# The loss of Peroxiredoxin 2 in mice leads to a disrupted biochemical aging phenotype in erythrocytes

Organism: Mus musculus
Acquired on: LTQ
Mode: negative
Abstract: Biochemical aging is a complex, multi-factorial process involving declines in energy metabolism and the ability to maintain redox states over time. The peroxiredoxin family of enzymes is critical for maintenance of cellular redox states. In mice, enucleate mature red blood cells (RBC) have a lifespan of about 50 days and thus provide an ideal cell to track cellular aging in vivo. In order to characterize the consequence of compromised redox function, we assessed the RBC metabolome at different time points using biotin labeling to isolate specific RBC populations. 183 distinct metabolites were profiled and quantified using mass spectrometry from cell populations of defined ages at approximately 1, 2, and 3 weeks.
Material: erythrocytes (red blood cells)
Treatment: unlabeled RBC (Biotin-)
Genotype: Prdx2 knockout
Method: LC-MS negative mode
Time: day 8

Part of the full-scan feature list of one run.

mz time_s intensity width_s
265.0 33 5.4e5 3
132.1 33 9.4e4 3
530.8 33 7.1e4 2
339.1 33 2.1e4 3
191.1 34 4.7e4 3
185.0 34 3.8e4 3
362.8 35 5.7e4 2
195.0 36 4.8e5 3
143.0 36 2.6e5 3
586.4 36 1.1e5 2
366.8 36 3.4e4 3
464.6 36 3.4e4 2
130.1 36 2.7e4 3
269.0 36 2.4e4 3
562.5 36 1.9e4 2
292.9 37 2.9e5 3
390.7 37 2.8e5 2
488.5 37 1.8e5 2
171.1 37 6.4e4 3
585.9 37 3.3e4 2
684.4 37 3.2e4 2
115.1 37 2.9e4 4
117.1 37 2.8e4 3
506.0 37 1.8e4 2
603.6 37 1.8e4 2
904.6 38 2.1e4 1
611.2 38 1.3e5 2
708.8 38 8.5e4 2
132.2 38 6.8e4 3
146.1 38 5.7e4 3
806.8 38 3.0e4 2
613.2 38 2.6e4 2
231.0 38 2.4e4 4
147.1 38 1.9e4 4
133.0 38 4.1e5 2
207.0 38 3.3e4 3
244.0 38 2.8e4 2
230.1 38 2.8e4 2
327.2 38 2.4e4 2
302.9 39 3.9e4 3
